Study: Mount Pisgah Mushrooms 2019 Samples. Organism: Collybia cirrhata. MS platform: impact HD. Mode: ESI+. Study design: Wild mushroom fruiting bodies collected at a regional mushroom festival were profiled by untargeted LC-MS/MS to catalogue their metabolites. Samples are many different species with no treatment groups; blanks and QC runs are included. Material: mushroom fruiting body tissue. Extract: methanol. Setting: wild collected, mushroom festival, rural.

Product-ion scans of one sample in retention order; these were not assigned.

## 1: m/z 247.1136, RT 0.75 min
Mz 233.0253 Int 10000 / Mz 215.0129 Int 7642 / Mz 205.0177 Int 706 / Mz 201.1066 Int 864 / Mz 187.0068 Int 856 /
Mz 166.0635 Int 1796 / Mz 159.9918 Int 1033 / Mz 156.0768 Int 704 / Mz 154.0021 Int 1283 / Mz 144.1149 Int 2277 /
Mz 143.0947 Int 726 / Mz 141.0785 Int 4153 / Mz 135.9883 Int 940 / Mz 132.0765 Int 2024 / Mz 113.0813 Int 1967 /
Mz 110.0449 Int 925 / Mz 109.9969 Int 1682 / Mz 88.0096 Int 1862 / Mz 86.0665 Int 5742 / Mz 85.0014 Int 677 /
Mz 84.0512 Int 716 / Mz 84.0143 Int 836

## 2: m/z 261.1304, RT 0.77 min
Mz 243.1185 Int 831 / Mz 197.1094 Int 2944 / Mz 188.0504 Int 707 / Mz 170.0380 Int 575 / Mz 164.0230 Int 393 /
Mz 159.0690 Int 745 / Mz 146.0365 Int 790 / Mz 144.0568 Int 1107 / Mz 132.0772 Int 4829 / Mz 132.0556 Int 884 /
Mz 130.0385 Int 603 / Mz 129.0410 Int 407 / Mz 125.0209 Int 804 / Mz 120.0546 Int 840 / Mz 102.0269 Int 2026 /
Mz 99.0161 Int 411 / Mz 95.0309 Int 544 / Mz 86.0667 Int 5410 / Mz 85.0155 Int 388 / Mz 84.9989 Int 446 /
Mz 84.0144 Int 10000 / Mz 70.0331 Int 655

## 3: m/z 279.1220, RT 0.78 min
Mz 232.1532 Int 292 / Mz 215.1229 Int 556 / Mz 200.0511 Int 852 / Mz 187.0042 Int 280 / Mz 182.0385 Int 421 /
Mz 175.0658 Int 872 / Mz 172.0556 Int 261 / Mz 169.1130 Int 612 / Mz 148.0887 Int 322 / Mz 141.0797 Int 1058 /
Mz 137.0558 Int 346 / Mz 136.0512 Int 10000 / Mz 130.0398 Int 300 / Mz 120.0554 Int 1621 / Mz 119.0225 Int 2260 /
Mz 116.0439 Int 2125 / Mz 113.0804 Int 403 / Mz 110.0448 Int 353 / Mz 107.0209 Int 262 / Mz 103.0261 Int 336 /
Mz 91.0249 Int 2169 / Mz 70.0332 Int 355

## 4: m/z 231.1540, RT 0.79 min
Mz 132.0768 Int 427 / Mz 117.0465 Int 544 / Mz 116.0442 Int 8174 / Mz 87.0698 Int 444 / Mz 86.0664 Int 10000 /
Mz 84.9984 Int 1443 / Mz 74.0288 Int 229 / Mz 72.0488 Int 4402 / Mz 71.0367 Int 248 / Mz 70.0330 Int 5342 /
Mz 69.0371 Int 774

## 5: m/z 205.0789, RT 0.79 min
Mz 188.0507 Int 1595 / Mz 170.0387 Int 1959 / Mz 160.0539 Int 273 / Mz 159.0693 Int 1635 / Mz 155.0371 Int 391 /
Mz 147.0397 Int 635 / Mz 146.0368 Int 9473 / Mz 145.0602 Int 297 / Mz 144.0571 Int 4275 / Mz 143.0491 Int 3921 /
Mz 142.0413 Int 2178 / Mz 133.0587 Int 203 / Mz 132.0561 Int 2827 / Mz 130.0401 Int 1543 / Mz 119.0428 Int 681 /
Mz 118.0388 Int 10000 / Mz 117.0323 Int 1190 / Mz 116.0328 Int 286 / Mz 115.0277 Int 1719 / Mz 91.0251 Int 768

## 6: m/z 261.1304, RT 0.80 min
Mz 198.1103 Int 594 / Mz 197.1092 Int 3374 / Mz 188.0513 Int 1511 / Mz 170.0394 Int 1307 / Mz 159.0691 Int 2463 /
Mz 146.0356 Int 1479 / Mz 144.0568 Int 2522 / Mz 132.0779 Int 4656 / Mz 132.0575 Int 1235 / Mz 130.0392 Int 1558 /
Mz 125.0200 Int 1130 / Mz 120.0547 Int 2820 / Mz 118.0378 Int 947 / Mz 116.0453 Int 967 / Mz 110.0432 Int 900 /
Mz 102.0268 Int 2253 / Mz 99.0154 Int 1066 / Mz 95.0323 Int 1666 / Mz 86.0668 Int 5918 / Mz 84.0514 Int 754 /
Mz 84.0140 Int 10000 / Mz 70.0332 Int 769

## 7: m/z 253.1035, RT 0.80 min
Mz 207.0953 Int 393 / Mz 167.0673 Int 246 / Mz 166.0647 Int 1765 / Mz 163.0408 Int 217 / Mz 151.0518 Int 332 /
Mz 149.0375 Int 264 / Mz 146.0387 Int 222 / Mz 144.0581 Int 495 / Mz 132.0567 Int 314 / Mz 131.0235 Int 340 /
Mz 124.0134 Int 526 / Mz 121.0585 Int 1030 / Mz 120.0547 Int 10000 / Mz 110.0450 Int 358 / Mz 103.0269 Int 714 /
Mz 70.0333 Int 215

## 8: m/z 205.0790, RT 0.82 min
Mz 188.0510 Int 1620 / Mz 170.0388 Int 1921 / Mz 160.0533 Int 261 / Mz 159.0695 Int 1493 / Mz 155.0378 Int 492 /
Mz 147.0403 Int 563 / Mz 146.0365 Int 9849 / Mz 145.0606 Int 247 / Mz 144.0571 Int 4097 / Mz 143.0491 Int 4146 /
Mz 142.0414 Int 2148 / Mz 133.0599 Int 224 / Mz 132.0560 Int 2751 / Mz 130.0404 Int 1725 / Mz 119.0423 Int 646 /
Mz 118.0389 Int 10000 / Mz 117.0335 Int 1096 / Mz 116.0328 Int 223 / Mz 115.0276 Int 1639 / Mz 91.0249 Int 636

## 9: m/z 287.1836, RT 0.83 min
Mz 287.1833 Int 10000 / Mz 228.1060 Int 3569 / Mz 212.1285 Int 639 / Mz 211.1259 Int 6938 / Mz 188.0516 Int 588 /
Mz 184.1334 Int 745 / Mz 184.0764 Int 1313 / Mz 183.1294 Int 7422 / Mz 173.0723 Int 471 / Mz 171.0670 Int 903 /
Mz 170.0607 Int 2725 / Mz 168.0816 Int 835 / Mz 144.0419 Int 919 / Mz 143.0940 Int 553 / Mz 142.0627 Int 760 /
Mz 126.0674 Int 599 / Mz 124.0509 Int 725 / Mz 116.0435 Int 1351 / Mz 112.0487 Int 447 / Mz 110.0336 Int 2102 /
Mz 97.0361 Int 465 / Mz 70.0342 Int 517

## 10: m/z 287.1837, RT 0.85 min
Mz 287.1833 Int 10000 / Mz 228.1064 Int 4517 / Mz 212.1292 Int 858 / Mz 211.1259 Int 7026 / Mz 188.0500 Int 569 /
Mz 184.1337 Int 512 / Mz 184.0768 Int 2363 / Mz 183.1292 Int 8755 / Mz 172.1124 Int 494 / Mz 171.0662 Int 896 /
Mz 170.0598 Int 3250 / Mz 168.0796 Int 963 / Mz 166.0639 Int 818 / Mz 156.0794 Int 934 / Mz 144.0421 Int 793 /
Mz 126.0664 Int 640 / Mz 124.0495 Int 1093 / Mz 116.0437 Int 977 / Mz 112.0488 Int 535 / Mz 110.0335 Int 1882 /
Mz 96.0524 Int 534 / Mz 70.0332 Int 543

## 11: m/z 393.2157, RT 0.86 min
Mz 357.1931 Int 2971 / Mz 355.1768 Int 1548 / Mz 339.1806 Int 1846 / Mz 310.1732 Int 1654 / Mz 309.1692 Int 8438 /
Mz 307.1538 Int 1945 / Mz 263.1608 Int 1080 / Mz 231.1534 Int 1149 / Mz 231.1267 Int 984 / Mz 230.1225 Int 10000 /
Mz 216.1053 Int 4751 / Mz 212.1102 Int 2257 / Mz 198.0944 Int 2079 / Mz 196.1144 Int 1392 / Mz 196.0780 Int 1042 /
Mz 188.0514 Int 4363 / Mz 182.0970 Int 1279 / Mz 164.0856 Int 3455 / Mz 150.0686 Int 2595 / Mz 146.0357 Int 1572 /
Mz 120.0543 Int 1074 / Mz 86.0670 Int 1177

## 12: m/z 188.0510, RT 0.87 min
Mz 170.0387 Int 894 / Mz 155.0387 Int 331 / Mz 147.0388 Int 262 / Mz 146.0366 Int 3093 / Mz 145.0595 Int 240 /
Mz 144.0563 Int 2427 / Mz 143.0493 Int 7134 / Mz 142.0415 Int 2561 / Mz 128.0250 Int 227 / Mz 127.0284 Int 253 /
Mz 119.0420 Int 684 / Mz 118.0391 Int 10000 / Mz 117.0318 Int 1758 / Mz 116.0329 Int 620 / Mz 115.0277 Int 3853 /
Mz 91.0251 Int 2201

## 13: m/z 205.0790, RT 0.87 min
Mz 188.0511 Int 1362 / Mz 170.0388 Int 1951 / Mz 160.0535 Int 323 / Mz 159.0698 Int 1399 / Mz 155.0383 Int 394 /
Mz 147.0400 Int 536 / Mz 146.0368 Int 9595 / Mz 145.0593 Int 255 / Mz 144.0569 Int 4202 / Mz 143.0493 Int 4143 /
Mz 142.0415 Int 2058 / Mz 132.0560 Int 2715 / Mz 130.0402 Int 1461 / Mz 119.0422 Int 702 / Mz 118.0391 Int 10000 /
Mz 117.0326 Int 1102 / Mz 116.0310 Int 235 / Mz 115.0277 Int 1722 / Mz 91.0251 Int 755

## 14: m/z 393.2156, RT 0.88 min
Mz 357.1921 Int 2212 / Mz 355.1772 Int 1482 / Mz 339.1812 Int 2354 / Mz 310.1710 Int 1243 / Mz 309.1690 Int 8604 /
Mz 307.1539 Int 1854 / Mz 231.1273 Int 1017 / Mz 230.1221 Int 10000 / Mz 216.1054 Int 5522 / Mz 212.1108 Int 2681 /
Mz 210.0949 Int 1058 / Mz 198.0935 Int 1921 / Mz 196.1139 Int 1469 / Mz 194.0986 Int 970 / Mz 188.0513 Int 4163 /
Mz 182.0975 Int 1194 / Mz 180.0823 Int 1049 / Mz 164.0852 Int 2827 / Mz 150.0684 Int 3723 / Mz 146.0375 Int 1234 /
Mz 116.0453 Int 923 / Mz 86.0669 Int 1322

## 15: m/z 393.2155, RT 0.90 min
Mz 357.1932 Int 3782 / Mz 355.1773 Int 1930 / Mz 339.1807 Int 2588 / Mz 310.1732 Int 2097 / Mz 309.1697 Int 9961 /
Mz 307.1550 Int 2274 / Mz 263.1628 Int 1125 / Mz 231.1544 Int 1049 / Mz 231.1265 Int 1522 / Mz 230.1224 Int 10000 /
Mz 216.1055 Int 6523 / Mz 212.1102 Int 3064 / Mz 210.0945 Int 1085 / Mz 198.0936 Int 2037 / Mz 196.1154 Int 1394 /
Mz 194.0980 Int 1208 / Mz 188.0516 Int 3550 / Mz 182.0968 Int 1473 / Mz 180.0816 Int 1203 / Mz 164.0850 Int 3870 /
Mz 150.0684 Int 4341 / Mz 146.0368 Int 1506

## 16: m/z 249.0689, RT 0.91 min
Mz 234.0274 Int 894 / Mz 233.0259 Int 10000 / Mz 232.0417 Int 359 / Mz 216.0165 Int 590 / Mz 215.0134 Int 6553 /
Mz 205.0173 Int 814 / Mz 203.9800 Int 273 / Mz 189.0324 Int 563 / Mz 187.0046 Int 746 / Mz 178.0043 Int 277 /
Mz 169.0084 Int 356 / Mz 159.9923 Int 754 / Mz 159.0086 Int 359 / Mz 154.0026 Int 696 / Mz 149.0237 Int 348 /
Mz 138.0067 Int 236 / Mz 135.9897 Int 1091 / Mz 131.9946 Int 432 / Mz 131.0105 Int 304 / Mz 120.0550 Int 993 /
Mz 104.9811 Int 228 / Mz 103.9977 Int 244

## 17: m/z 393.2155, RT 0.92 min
Mz 357.1913 Int 2751 / Mz 355.1771 Int 1281 / Mz 339.1803 Int 1863 / Mz 310.1730 Int 1665 / Mz 309.1689 Int 10000 /
Mz 307.1546 Int 2168 / Mz 263.1600 Int 1013 / Mz 231.1264 Int 843 / Mz 230.1224 Int 8687 / Mz 216.1053 Int 5674 /
Mz 212.1098 Int 2164 / Mz 210.0932 Int 1102 / Mz 198.0924 Int 1693 / Mz 194.0980 Int 931 / Mz 188.0512 Int 2915 /
Mz 182.0968 Int 1857 / Mz 180.0828 Int 959 / Mz 164.0858 Int 2749 / Mz 159.0691 Int 944 / Mz 150.0686 Int 3601 /
Mz 120.0545 Int 912 / Mz 86.0660 Int 817

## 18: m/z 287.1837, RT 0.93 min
Mz 287.1838 Int 10000 / Mz 229.1094 Int 379 / Mz 228.1062 Int 3301 / Mz 211.1261 Int 6196 / Mz 188.0529 Int 902 /
Mz 184.1343 Int 580 / Mz 184.0766 Int 1343 / Mz 183.1293 Int 7104 / Mz 171.0666 Int 1006 / Mz 170.0602 Int 2673 /
Mz 168.0809 Int 1076 / Mz 166.0644 Int 677 / Mz 146.0362 Int 504 / Mz 144.0425 Int 503 / Mz 143.0948 Int 490 /
Mz 126.0659 Int 405 / Mz 124.0496 Int 822 / Mz 116.0432 Int 909 / Mz 110.0338 Int 2087 / Mz 84.0497 Int 521 /
Mz 84.0150 Int 533 / Mz 70.0342 Int 435

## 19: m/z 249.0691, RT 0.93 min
Mz 234.0274 Int 743 / Mz 233.0253 Int 10000 / Mz 232.0418 Int 439 / Mz 216.0166 Int 548 / Mz 215.0132 Int 7490 /
Mz 205.0168 Int 763 / Mz 189.0325 Int 355 / Mz 187.0058 Int 631 / Mz 178.0042 Int 602 / Mz 177.0192 Int 214 /
Mz 169.0076 Int 333 / Mz 159.9925 Int 790 / Mz 159.0081 Int 228 / Mz 154.0021 Int 1000 / Mz 138.0061 Int 394 /
Mz 135.9899 Int 737 / Mz 133.0276 Int 400 / Mz 131.9943 Int 599 / Mz 131.0108 Int 269 / Mz 120.0545 Int 579 /
Mz 110.0445 Int 254 / Mz 94.0113 Int 214

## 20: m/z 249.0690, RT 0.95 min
Mz 234.0276 Int 573 / Mz 233.0257 Int 10000 / Mz 232.0415 Int 272 / Mz 216.0160 Int 700 / Mz 215.0138 Int 8398 /
Mz 205.0174 Int 901 / Mz 203.9797 Int 280 / Mz 189.0315 Int 471 / Mz 187.0063 Int 801 / Mz 178.0047 Int 410 /
Mz 177.0204 Int 281 / Mz 169.0063 Int 403 / Mz 162.0066 Int 246 / Mz 159.9920 Int 1115 / Mz 159.0082 Int 416 /
Mz 154.0023 Int 1125 / Mz 149.0222 Int 262 / Mz 138.0098 Int 246 / Mz 135.9905 Int 1036 / Mz 131.9945 Int 500 /
Mz 131.0105 Int 303 / Mz 119.9929 Int 280

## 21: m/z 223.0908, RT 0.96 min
Mz 221.0416 Int 807 / Mz 187.0728 Int 472 / Mz 186.0698 Int 4587 / Mz 185.0627 Int 4097 / Mz 170.0502 Int 296 /
Mz 169.0411 Int 353 / Mz 166.0652 Int 413 / Mz 159.0575 Int 266 / Mz 131.0243 Int 535 / Mz 121.0587 Int 557 /
Mz 120.0547 Int 10000 / Mz 108.0409 Int 3137 / Mz 107.0324 Int 823 / Mz 103.0267 Int 823

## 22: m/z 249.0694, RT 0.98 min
Mz 234.0296 Int 995 / Mz 233.0258 Int 10000 / Mz 232.0417 Int 564 / Mz 216.0151 Int 504 / Mz 215.0135 Int 6948 /
Mz 205.0180 Int 1076 / Mz 189.0331 Int 483 / Mz 187.0066 Int 834 / Mz 178.0042 Int 507 / Mz 177.0214 Int 290 /
Mz 161.0325 Int 286 / Mz 159.9917 Int 839 / Mz 159.0082 Int 493 / Mz 154.0019 Int 1037 / Mz 138.0060 Int 286 /
Mz 135.9904 Int 1140 / Mz 131.9945 Int 606 / Mz 131.0104 Int 354 / Mz 110.0431 Int 283 / Mz 104.9803 Int 392 /
Mz 103.9979 Int 337 / Mz 76.9834 Int 278

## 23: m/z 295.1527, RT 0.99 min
Mz 276.1205 Int 745 / Mz 231.0959 Int 1078 / Mz 188.0501 Int 526 / Mz 186.0703 Int 914 / Mz 182.0615 Int 377 /
Mz 166.0649 Int 3323 / Mz 165.0358 Int 605 / Mz 164.0719 Int 2175 / Mz 146.0360 Int 601 / Mz 137.0514 Int 512 /
Mz 137.0400 Int 477 / Mz 136.0484 Int 8970 / Mz 132.0564 Int 490 / Mz 121.0584 Int 1198 / Mz 120.0549 Int 10000 /
Mz 119.0227 Int 1381 / Mz 110.0459 Int 528 / Mz 103.0265 Int 559 / Mz 91.0250 Int 1078 / Mz 86.0661 Int 2385 /
Mz 84.0140 Int 2489 / Mz 83.0299 Int 699

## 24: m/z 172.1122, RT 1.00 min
Mz 172.1123 Int 10000 / Mz 170.0396 Int 1808 / Mz 145.0530 Int 207 / Mz 142.0411 Int 1027 / Mz 141.0347 Int 298 /
Mz 134.0442 Int 175 / Mz 131.9790 Int 187 / Mz 117.0265 Int 200 / Mz 116.0299 Int 599 / Mz 115.0515 Int 266 /
Mz 115.0276 Int 5503 / Mz 103.0274 Int 212 / Mz 102.0629 Int 210 / Mz 101.0867 Int 518 / Mz 100.0838 Int 8560 /
Mz 97.0369 Int 362 / Mz 95.0207 Int 486 / Mz 89.0090 Int 458 / Mz 85.0334 Int 367 / Mz 84.9302 Int 412 /
Mz 70.0345 Int 240 / Mz 60.0451 Int 205

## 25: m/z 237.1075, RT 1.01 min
Mz 192.0833 Int 504 / Mz 166.0646 Int 1401 / Mz 132.0562 Int 1007 / Mz 131.0247 Int 553 / Mz 121.0575 Int 596 /
Mz 120.0549 Int 10000 / Mz 117.0325 Int 312 / Mz 107.0205 Int 295 / Mz 105.0443 Int 479 / Mz 103.0261 Int 957

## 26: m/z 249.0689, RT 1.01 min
Mz 234.0274 Int 937 / Mz 233.0255 Int 10000 / Mz 232.0422 Int 356 / Mz 216.0170 Int 608 / Mz 215.0139 Int 6631 /
Mz 205.0173 Int 1134 / Mz 187.0046 Int 760 / Mz 178.0052 Int 537 / Mz 159.9936 Int 719 / Mz 159.0087 Int 392 /
Mz 154.0022 Int 907 / Mz 149.0236 Int 296 / Mz 138.0062 Int 410 / Mz 135.9894 Int 940 / Mz 131.9940 Int 400 /
Mz 131.0088 Int 264 / Mz 119.9937 Int 430 / Mz 104.9802 Int 327 / Mz 103.9961 Int 241 / Mz 85.0092 Int 303 /
Mz 84.9982 Int 381 / Mz 84.0499 Int 326

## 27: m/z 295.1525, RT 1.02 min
Mz 231.0950 Int 518 / Mz 230.1122 Int 453 / Mz 188.0501 Int 700 / Mz 186.0708 Int 794 / Mz 182.0616 Int 443 /
Mz 172.1119 Int 480 / Mz 167.0683 Int 597 / Mz 166.0655 Int 2664 / Mz 165.0328 Int 974 / Mz 164.0715 Int 1123 /
Mz 146.0372 Int 751 / Mz 137.0530 Int 832 / Mz 136.0472 Int 10000 / Mz 131.0240 Int 543 / Mz 121.0581 Int 629 /
Mz 120.0547 Int 8135 / Mz 119.0228 Int 1807 / Mz 110.0429 Int 457 / Mz 103.0260 Int 530 / Mz 91.0247 Int 1283 /
Mz 86.0664 Int 3228 / Mz 84.0140 Int 2175

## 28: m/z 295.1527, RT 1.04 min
Mz 231.0972 Int 405 / Mz 188.0520 Int 637 / Mz 186.0708 Int 445 / Mz 182.0605 Int 471 / Mz 172.1134 Int 320 /
Mz 167.0688 Int 279 / Mz 166.0644 Int 1326 / Mz 165.0323 Int 1009 / Mz 164.0709 Int 1481 / Mz 147.0208 Int 539 /
Mz 146.0378 Int 492 / Mz 137.0526 Int 529 / Mz 136.0500 Int 10000 / Mz 123.0183 Int 407 / Mz 121.0579 Int 626 /
Mz 120.0545 Int 6641 / Mz 119.0218 Int 1814 / Mz 110.0437 Int 274 / Mz 103.0261 Int 361 / Mz 91.0246 Int 1511 /
Mz 86.0661 Int 2432 / Mz 84.0137 Int 1300

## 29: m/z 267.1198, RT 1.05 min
Mz 190.0425 Int 308 / Mz 189.0553 Int 372 / Mz 188.0515 Int 1738 / Mz 166.0646 Int 1366 / Mz 162.0446 Int 497 /
Mz 161.0600 Int 463 / Mz 159.0685 Int 284 / Mz 158.0753 Int 330 / Mz 151.0391 Int 734 / Mz 146.0368 Int 1731 /
Mz 144.0582 Int 457 / Mz 136.0377 Int 725 / Mz 131.0255 Int 312 / Mz 121.0584 Int 639 / Mz 120.0548 Int 10000 /
Mz 118.0390 Int 443 / Mz 110.0436 Int 303 / Mz 105.0071 Int 345 / Mz 103.0260 Int 754 / Mz 91.0253 Int 241 /
Mz 84.9976 Int 975 / Mz 74.0295 Int 743

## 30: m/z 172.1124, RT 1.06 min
Mz 172.1119 Int 10000 / Mz 170.0397 Int 598 / Mz 142.0409 Int 433 / Mz 132.0223 Int 172 / Mz 126.0677 Int 167 /
Mz 116.0281 Int 218 / Mz 115.0270 Int 1603 / Mz 113.0311 Int 220 / Mz 101.0864 Int 304 / Mz 100.0836 Int 6577 /
Mz 97.0375 Int 184 / Mz 84.9300 Int 576 / Mz 67.9760 Int 165 / Mz 58.0315 Int 266

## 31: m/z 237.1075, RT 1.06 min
Mz 206.0990 Int 215 / Mz 192.0827 Int 365 / Mz 166.0647 Int 1158 / Mz 162.0704 Int 260 / Mz 134.0704 Int 203 /
Mz 132.0562 Int 1115 / Mz 131.0252 Int 351 / Mz 130.0414 Int 212 / Mz 121.0574 Int 391 / Mz 120.0545 Int 10000 /
Mz 117.0317 Int 220 / Mz 107.0216 Int 203 / Mz 105.0425 Int 443 / Mz 103.0267 Int 1028

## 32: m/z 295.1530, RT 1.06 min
Mz 231.0944 Int 570 / Mz 188.0524 Int 282 / Mz 186.0703 Int 463 / Mz 182.0607 Int 294 / Mz 172.1138 Int 290 /
Mz 166.0641 Int 1938 / Mz 165.0339 Int 666 / Mz 164.0719 Int 1436 / Mz 137.0539 Int 709 / Mz 136.0491 Int 10000 /
Mz 129.0742 Int 211 / Mz 123.0176 Int 400 / Mz 121.0590 Int 504 / Mz 120.0548 Int 6865 / Mz 120.0260 Int 359 /
Mz 119.0221 Int 1333 / Mz 118.0374 Int 301 / Mz 102.0264 Int 404 / Mz 91.0250 Int 1288 / Mz 86.0666 Int 3892 /
Mz 84.0143 Int 1451 / Mz 81.0389 Int 233

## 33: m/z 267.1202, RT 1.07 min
Mz 207.0695 Int 421 / Mz 189.0558 Int 603 / Mz 188.0506 Int 724 / Mz 179.0717 Int 256 / Mz 166.0646 Int 1582 /
Mz 162.0436 Int 1130 / Mz 161.0587 Int 776 / Mz 158.0739 Int 296 / Mz 151.0396 Int 470 / Mz 146.0376 Int 1141 /
Mz 137.0358 Int 262 / Mz 136.0374 Int 1349 / Mz 130.9749 Int 246 / Mz 123.0432 Int 299 / Mz 121.0577 Int 831 /
Mz 120.0548 Int 10000 / Mz 118.0372 Int 335 / Mz 110.0452 Int 267 / Mz 105.0053 Int 536 / Mz 103.0268 Int 945 /
Mz 84.9982 Int 913 / Mz 74.0282 Int 732

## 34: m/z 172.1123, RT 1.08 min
Mz 172.1124 Int 10000 / Mz 170.0341 Int 274 / Mz 136.9084 Int 239 / Mz 123.0579 Int 223 / Mz 115.0289 Int 784 /
Mz 113.0349 Int 427 / Mz 108.9977 Int 185 / Mz 101.0888 Int 384 / Mz 100.0840 Int 6748 / Mz 98.0418 Int 177 /
Mz 97.0407 Int 287 / Mz 95.0227 Int 271 / Mz 93.0353 Int 188 / Mz 93.0159 Int 201 / Mz 91.0263 Int 316 /
Mz 86.0298 Int 236 / Mz 85.0356 Int 472 / Mz 84.9290 Int 274 / Mz 70.0328 Int 271 / Mz 67.0212 Int 244 /
Mz 60.0510 Int 327 / Mz 58.0284 Int 225

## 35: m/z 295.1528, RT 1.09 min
Mz 231.0975 Int 710 / Mz 186.0719 Int 449 / Mz 182.0620 Int 315 / Mz 172.1113 Int 373 / Mz 167.0658 Int 264 /
Mz 166.0647 Int 1859 / Mz 165.0333 Int 913 / Mz 164.0723 Int 1136 / Mz 147.0193 Int 277 / Mz 137.0549 Int 807 /
Mz 136.0498 Int 10000 / Mz 121.0579 Int 643 / Mz 120.0551 Int 6758 / Mz 120.0272 Int 267 / Mz 119.0226 Int 2128 /
Mz 110.0441 Int 455 / Mz 103.0280 Int 541 / Mz 102.0268 Int 463 / Mz 92.0297 Int 271 / Mz 91.0248 Int 1193 /
Mz 86.0664 Int 3247 / Mz 84.0143 Int 1089

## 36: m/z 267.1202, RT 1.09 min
Mz 207.0683 Int 661 / Mz 189.0576 Int 428 / Mz 166.0650 Int 1144 / Mz 163.0476 Int 251 / Mz 162.0437 Int 712 /
Mz 161.0619 Int 676 / Mz 158.0766 Int 231 / Mz 151.0384 Int 914 / Mz 148.0270 Int 311 / Mz 146.0367 Int 289 /
Mz 136.0386 Int 963 / Mz 135.0441 Int 344 / Mz 131.0239 Int 269 / Mz 123.0405 Int 353 / Mz 121.0584 Int 1108 /
Mz 120.0549 Int 10000 / Mz 110.0437 Int 418 / Mz 105.0067 Int 498 / Mz 103.0264 Int 926 / Mz 84.9983 Int 1414 /
Mz 74.0287 Int 750

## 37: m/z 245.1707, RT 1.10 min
Mz 243.0968 Int 601 / Mz 233.0238 Int 1382 / Mz 215.0133 Int 1000 / Mz 187.0721 Int 588 / Mz 185.0634 Int 378 /
Mz 170.0381 Int 735 / Mz 163.0262 Int 437 / Mz 144.0780 Int 710 / Mz 144.0573 Int 1533 / Mz 138.0723 Int 450 /
Mz 130.0418 Int 479 / Mz 129.0761 Int 491 / Mz 120.0546 Int 886 / Mz 117.0441 Int 483 / Mz 110.0435 Int 445 /
Mz 95.0568 Int 412 / Mz 87.0694 Int 496 / Mz 86.0665 Int 10000 / Mz 86.0005 Int 542 / Mz 84.9983 Int 8516 /
Mz 84.0503 Int 563 / Mz 69.0373 Int 1134

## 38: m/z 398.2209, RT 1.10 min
Mz 355.2321 Int 574 / Mz 354.2288 Int 3682 / Mz 311.1474 Int 475 / Mz 297.1657 Int 573 / Mz 296.1566 Int 1880 /
Mz 295.1537 Int 10000 / Mz 279.1216 Int 231 / Mz 277.1411 Int 323 / Mz 229.1397 Int 285 / Mz 187.0871 Int 284 /
Mz 137.0699 Int 231 / Mz 136.0509 Int 291 / Mz 120.0548 Int 361 / Mz 119.0594 Int 292 / Mz 113.0439 Int 478 /
Mz 95.0316 Int 3916 / Mz 86.0658 Int 211

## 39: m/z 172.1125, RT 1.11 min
Mz 172.1126 Int 10000 / Mz 149.9897 Int 186 / Mz 142.0402 Int 196 / Mz 130.0582 Int 206 / Mz 124.0596 Int 280 /
Mz 115.0265 Int 400 / Mz 113.0220 Int 178 / Mz 113.0056 Int 196 / Mz 100.0836 Int 5303 / Mz 98.9459 Int 256 /
Mz 95.0567 Int 212 / Mz 95.0194 Int 209 / Mz 85.0368 Int 316 / Mz 84.9301 Int 204 / Mz 80.8884 Int 175 /
Mz 60.0500 Int 175 / Mz 58.0328 Int 183

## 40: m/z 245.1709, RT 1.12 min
Mz 233.0267 Int 469 / Mz 215.0164 Int 358 / Mz 188.0242 Int 453 / Mz 187.0768 Int 811 / Mz 185.0595 Int 402 /
Mz 181.1122 Int 484 / Mz 181.0351 Int 516 / Mz 170.0390 Int 792 / Mz 146.0434 Int 386 / Mz 144.0578 Int 1410 /
Mz 142.0390 Int 366 / Mz 132.0711 Int 327 / Mz 130.0389 Int 343 / Mz 129.0777 Int 327 / Mz 110.0437 Int 591 /
Mz 107.0232 Int 492 / Mz 87.0715 Int 390 / Mz 86.0668 Int 10000 / Mz 86.0026 Int 559 / Mz 84.9983 Int 7812 /
Mz 84.0504 Int 701 / Mz 69.0382 Int 524

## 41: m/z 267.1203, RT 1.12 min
Mz 207.0666 Int 1092 / Mz 190.0420 Int 665 / Mz 189.0572 Int 699 / Mz 166.0647 Int 955 / Mz 162.0444 Int 1549 /
Mz 161.0616 Int 1477 / Mz 158.0735 Int 247 / Mz 151.0392 Int 690 / Mz 146.0361 Int 270 / Mz 144.0779 Int 320 /
Mz 136.0371 Int 1530 / Mz 134.0477 Int 247 / Mz 123.0411 Int 394 / Mz 121.0585 Int 735 / Mz 120.0546 Int 10000 /
Mz 110.0445 Int 616 / Mz 105.0059 Int 886 / Mz 103.0264 Int 952 / Mz 95.0272 Int 292 / Mz 86.0658 Int 266 /
Mz 84.9987 Int 2499 / Mz 74.0304 Int 394

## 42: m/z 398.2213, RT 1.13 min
Mz 355.2315 Int 733 / Mz 354.2290 Int 3914 / Mz 311.1506 Int 318 / Mz 297.1668 Int 619 / Mz 296.1545 Int 1724 /
Mz 295.1526 Int 10000 / Mz 277.1420 Int 450 / Mz 244.1115 Int 248 / Mz 235.0676 Int 224 / Mz 181.0775 Int 346 /
Mz 137.0726 Int 346 / Mz 136.0424 Int 264 / Mz 120.0560 Int 444 / Mz 119.0595 Int 276 / Mz 116.0440 Int 227 /
Mz 113.0452 Int 276 / Mz 110.0439 Int 227 / Mz 96.0345 Int 368 / Mz 95.0573 Int 298 / Mz 95.0315 Int 4104 /
Mz 86.0664 Int 222 / Mz 70.0342 Int 212

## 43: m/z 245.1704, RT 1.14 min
Mz 233.0265 Int 509 / Mz 187.0815 Int 355 / Mz 185.0617 Int 637 / Mz 172.0386 Int 278 / Mz 170.0388 Int 432 /
Mz 145.0809 Int 482 / Mz 144.0786 Int 790 / Mz 144.0573 Int 1625 / Mz 136.9627 Int 288 / Mz 128.0453 Int 328 /
Mz 120.0533 Int 429 / Mz 110.0470 Int 539 / Mz 103.0253 Int 331 / Mz 87.0699 Int 566 / Mz 86.0662 Int 10000 /
Mz 86.0294 Int 399 / Mz 86.0005 Int 446 / Mz 84.9982 Int 6895 / Mz 84.0497 Int 305 / Mz 83.0193 Int 288 /
Mz 81.0399 Int 275 / Mz 69.0375 Int 1172

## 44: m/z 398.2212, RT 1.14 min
Mz 398.2199 Int 212 / Mz 355.2341 Int 684 / Mz 354.2294 Int 3801 / Mz 311.1505 Int 313 / Mz 297.1678 Int 583 /
Mz 296.1554 Int 1592 / Mz 295.1534 Int 10000 / Mz 277.1407 Int 601 / Mz 244.1122 Int 284 / Mz 229.1357 Int 269 /
Mz 187.0862 Int 278 / Mz 181.0756 Int 223 / Mz 155.0599 Int 229 / Mz 147.0219 Int 207 / Mz 137.0729 Int 351 /
Mz 136.0516 Int 450 / Mz 120.0558 Int 262 / Mz 119.0635 Int 226 / Mz 116.0442 Int 415 / Mz 113.0445 Int 328 /
Mz 110.0434 Int 369 / Mz 95.0318 Int 3472

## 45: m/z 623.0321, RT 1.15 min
Mz 623.0314 Int 10000 / Mz 559.0161 Int 382 / Mz 558.0150 Int 2616 / Mz 541.0059 Int 913 / Mz 540.0042 Int 8121 /
Mz 477.9853 Int 3163 / Mz 475.9883 Int 1989 / Mz 457.9785 Int 552 / Mz 455.9833 Int 1468 / Mz 415.9664 Int 880 /
Mz 413.9713 Int 1157 / Mz 393.9628 Int 1622 / Mz 353.9477 Int 411 / Mz 351.9526 Int 723 / Mz 331.9446 Int 933 /
Mz 289.9317 Int 699 / Mz 269.9220 Int 415

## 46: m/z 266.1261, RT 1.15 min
Mz 266.1247 Int 622 / Mz 207.0682 Int 1313 / Mz 207.0488 Int 1276 / Mz 190.0399 Int 541 / Mz 189.0563 Int 1550 /
Mz 179.0718 Int 920 / Mz 176.0696 Int 600 / Mz 166.0653 Int 646 / Mz 162.0447 Int 3396 / Mz 161.0602 Int 2086 /
Mz 151.0389 Int 2749 / Mz 148.0281 Int 687 / Mz 144.0786 Int 595 / Mz 136.0373 Int 1588 / Mz 123.0385 Int 1187 /
Mz 121.0584 Int 1141 / Mz 120.0552 Int 10000 / Mz 110.0453 Int 568 / Mz 105.0057 Int 1890 / Mz 103.0260 Int 867 /
Mz 91.0252 Int 466 / Mz 84.9989 Int 6431

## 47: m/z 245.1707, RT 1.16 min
Mz 217.0548 Int 300 / Mz 187.0732 Int 434 / Mz 175.9821 Int 309 / Mz 170.0375 Int 456 / Mz 146.0364 Int 312 /
Mz 145.0821 Int 373 / Mz 144.0577 Int 1270 / Mz 143.0519 Int 306 / Mz 123.0567 Int 306 / Mz 114.0651 Int 300 /
Mz 110.0442 Int 477 / Mz 109.0408 Int 306 / Mz 87.0705 Int 529 / Mz 86.0668 Int 10000 / Mz 86.0377 Int 312 /
Mz 86.0015 Int 480 / Mz 84.9985 Int 5522 / Mz 84.9292 Int 783 / Mz 84.0500 Int 517 / Mz 83.0170 Int 373 /
Mz 70.0318 Int 291 / Mz 69.0374 Int 915

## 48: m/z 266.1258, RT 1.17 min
Mz 266.1224 Int 1460 / Mz 207.0693 Int 1085 / Mz 207.0480 Int 1032 / Mz 190.0425 Int 1395 / Mz 189.0574 Int 1858 /
Mz 179.0728 Int 966 / Mz 162.0457 Int 3298 / Mz 161.0600 Int 2207 / Mz 151.0394 Int 3511 / Mz 148.0278 Int 1024 /
Mz 144.0780 Int 992 / Mz 136.0385 Int 2155 / Mz 135.0410 Int 803 / Mz 134.0463 Int 890 / Mz 132.0591 Int 669 /
Mz 123.0398 Int 1364 / Mz 121.0569 Int 1355 / Mz 120.0546 Int 10000 / Mz 110.0440 Int 1032 / Mz 105.0059 Int 2472 /
Mz 103.0265 Int 898 / Mz 84.9986 Int 7124

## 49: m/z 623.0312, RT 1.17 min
Mz 623.0310 Int 10000 / Mz 558.0147 Int 2769 / Mz 541.0062 Int 1114 / Mz 540.0029 Int 8203 / Mz 477.9855 Int 2833 /
Mz 475.9887 Int 1687 / Mz 457.9761 Int 687 / Mz 455.9824 Int 1525 / Mz 415.9651 Int 1179 / Mz 413.9712 Int 798 /
Mz 393.9636 Int 1849 / Mz 353.9464 Int 420 / Mz 351.9524 Int 550 / Mz 331.9440 Int 925 / Mz 289.9287 Int 441

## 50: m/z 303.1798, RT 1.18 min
Mz 303.1814 Int 1617 / Mz 244.1016 Int 3013 / Mz 227.1160 Int 579 / Mz 227.0972 Int 547 / Mz 226.0907 Int 5122 /
Mz 200.0722 Int 3110 / Mz 184.0772 Int 8687 / Mz 182.0638 Int 1012 / Mz 168.0443 Int 2491 / Mz 156.0804 Int 1010 /
Mz 147.0190 Int 531 / Mz 145.0741 Int 523 / Mz 140.0465 Int 1072 / Mz 138.0668 Int 10000 / Mz 122.0350 Int 668 /
Mz 116.0438 Int 887 / Mz 110.0357 Int 560 / Mz 102.0631 Int 1591 / Mz 100.0489 Int 579 / Mz 86.0666 Int 1768 /
Mz 84.0495 Int 592 / Mz 70.0322 Int 565

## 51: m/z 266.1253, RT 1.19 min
Mz 266.1233 Int 673 / Mz 207.0693 Int 1407 / Mz 207.0475 Int 1010 / Mz 190.0419 Int 961 / Mz 189.0578 Int 862 /
Mz 179.0723 Int 536 / Mz 162.0436 Int 1937 / Mz 161.0613 Int 2057 / Mz 151.0383 Int 1606 / Mz 148.0256 Int 540 /
Mz 144.0780 Int 612 / Mz 136.0377 Int 1871 / Mz 134.0453 Int 454 / Mz 123.0426 Int 961 / Mz 121.0567 Int 999 /
Mz 120.0541 Int 8325 / Mz 110.0447 Int 844 / Mz 105.0066 Int 2494 / Mz 103.0268 Int 1851 / Mz 84.9987 Int 10000 /
Mz 77.0076 Int 637 / Mz 72.0504 Int 439

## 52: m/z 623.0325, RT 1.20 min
Mz 623.0317 Int 10000 / Mz 558.0151 Int 2951 / Mz 541.0107 Int 620 / Mz 540.0026 Int 8269 / Mz 477.9840 Int 3230 /
Mz 475.9904 Int 1876 / Mz 455.9826 Int 1506 / Mz 415.9680 Int 981 / Mz 413.9702 Int 1389 / Mz 393.9626 Int 1657 /
Mz 353.9427 Int 409 / Mz 351.9511 Int 567 / Mz 331.9443 Int 1092 / Mz 289.9302 Int 598

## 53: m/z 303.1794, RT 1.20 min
Mz 303.1765 Int 748 / Mz 245.1072 Int 403 / Mz 244.1017 Int 2959 / Mz 227.1246 Int 732 / Mz 226.0909 Int 4460 /
Mz 200.0733 Int 3442 / Mz 185.0815 Int 842 / Mz 184.0767 Int 7129 / Mz 172.1130 Int 443 / Mz 168.0447 Int 1635 /
Mz 166.0708 Int 451 / Mz 156.0795 Int 631 / Mz 145.0729 Int 721 / Mz 140.0472 Int 970 / Mz 139.0702 Int 1072 /
Mz 138.0674 Int 10000 / Mz 132.0755 Int 583 / Mz 124.0512 Int 393 / Mz 102.0639 Int 1409 / Mz 86.0667 Int 1843 /
Mz 84.0512 Int 439 / Mz 74.0292 Int 381

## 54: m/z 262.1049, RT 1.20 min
Mz 203.0623 Int 1177 / Mz 188.0500 Int 2015 / Mz 175.0652 Int 1487 / Mz 170.0389 Int 4263 / Mz 160.0675 Int 1149 /
Mz 159.0702 Int 10000 / Mz 158.0371 Int 1715 / Mz 157.0539 Int 2681 / Mz 146.0372 Int 3037 / Mz 144.0569 Int 7725 /
Mz 143.0495 Int 931 / Mz 142.0417 Int 1425 / Mz 132.0561 Int 6841 / Mz 132.0188 Int 1515 / Mz 130.0402 Int 3564 /
Mz 120.0549 Int 7129 / Mz 115.0283 Int 908 / Mz 103.0253 Int 1077 / Mz 86.0676 Int 1360 / Mz 84.9993 Int 2063 /
Mz 84.0507 Int 1183 / Mz 84.0153 Int 880

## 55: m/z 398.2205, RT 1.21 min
Mz 356.2439 Int 1072 / Mz 354.2284 Int 2886 / Mz 297.1658 Int 1631 / Mz 296.1576 Int 2542 / Mz 295.1526 Int 10000 /
Mz 279.1229 Int 363 / Mz 277.1385 Int 576 / Mz 244.1139 Int 811 / Mz 231.0774 Int 396 / Mz 229.1396 Int 936 /
Mz 213.1062 Int 584 / Mz 187.0865 Int 521 / Mz 155.0616 Int 543 / Mz 148.0259 Int 360 / Mz 136.0477 Int 853 /
Mz 129.0785 Int 590 / Mz 120.0548 Int 368 / Mz 116.0427 Int 845 / Mz 113.0420 Int 388 / Mz 110.0451 Int 706 /
Mz 95.0313 Int 4226 / Mz 86.0670 Int 734

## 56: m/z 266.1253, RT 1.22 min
Mz 266.1234 Int 1084 / Mz 207.0479 Int 1509 / Mz 190.0410 Int 657 / Mz 189.0541 Int 577 / Mz 179.0736 Int 589 /
Mz 162.0442 Int 1991 / Mz 161.0610 Int 1378 / Mz 151.0379 Int 1735 / Mz 148.0284 Int 483 / Mz 144.0793 Int 1098 /
Mz 137.0233 Int 511 / Mz 136.0387 Int 1685 / Mz 123.0414 Int 837 / Mz 121.0583 Int 1249 / Mz 120.0552 Int 10000 /
Mz 118.0383 Int 509 / Mz 110.0435 Int 655 / Mz 105.0062 Int 2754 / Mz 103.0270 Int 1299 / Mz 86.0013 Int 438 /
Mz 84.9985 Int 9614 / Mz 70.0324 Int 408

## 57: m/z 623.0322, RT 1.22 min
Mz 623.0314 Int 10000 / Mz 558.0153 Int 2604 / Mz 541.0038 Int 1055 / Mz 540.0033 Int 7955 / Mz 477.9857 Int 3279 /
Mz 475.9918 Int 1524 / Mz 457.9812 Int 480 / Mz 455.9814 Int 1528 / Mz 415.9668 Int 1006 / Mz 413.9676 Int 1129 /
Mz 395.9581 Int 417 / Mz 393.9629 Int 1437 / Mz 351.9518 Int 628 / Mz 331.9451 Int 825 / Mz 329.9473 Int 440

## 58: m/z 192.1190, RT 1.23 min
Mz 192.1190 Int 7520 / Mz 177.0945 Int 473 / Mz 176.0873 Int 577 / Mz 174.1055 Int 456 / Mz 161.0970 Int 352 /
Mz 149.0934 Int 740 / Mz 148.0891 Int 10000 / Mz 146.0740 Int 288 / Mz 133.0630 Int 2366 / Mz 132.0557 Int 2852

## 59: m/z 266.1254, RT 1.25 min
Mz 266.1236 Int 766 / Mz 207.0479 Int 1384 / Mz 189.0558 Int 393 / Mz 162.0446 Int 815 / Mz 161.0599 Int 678 /
Mz 158.0376 Int 411 / Mz 156.0531 Int 381 / Mz 151.0393 Int 924 / Mz 144.0784 Int 1162 / Mz 136.0381 Int 2202 /
Mz 131.0507 Int 370 / Mz 123.0534 Int 437 / Mz 123.0385 Int 401 / Mz 123.0173 Int 603 / Mz 121.0574 Int 1333 /
Mz 120.0547 Int 10000 / Mz 110.0443 Int 1069 / Mz 105.0061 Int 3909 / Mz 103.0261 Int 1320 / Mz 84.9983 Int 9150 /
Mz 72.0506 Int 365 / Mz 70.0315 Int 481

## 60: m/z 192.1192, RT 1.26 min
Mz 192.1189 Int 7314 / Mz 177.0964 Int 257 / Mz 177.0200 Int 507 / Mz 176.0862 Int 356 / Mz 174.1062 Int 503 /
Mz 161.0987 Int 263 / Mz 149.0930 Int 735 / Mz 148.0888 Int 10000 / Mz 146.0731 Int 253 / Mz 133.0641 Int 1769 /
Mz 132.0559 Int 2325 / Mz 106.0386 Int 221
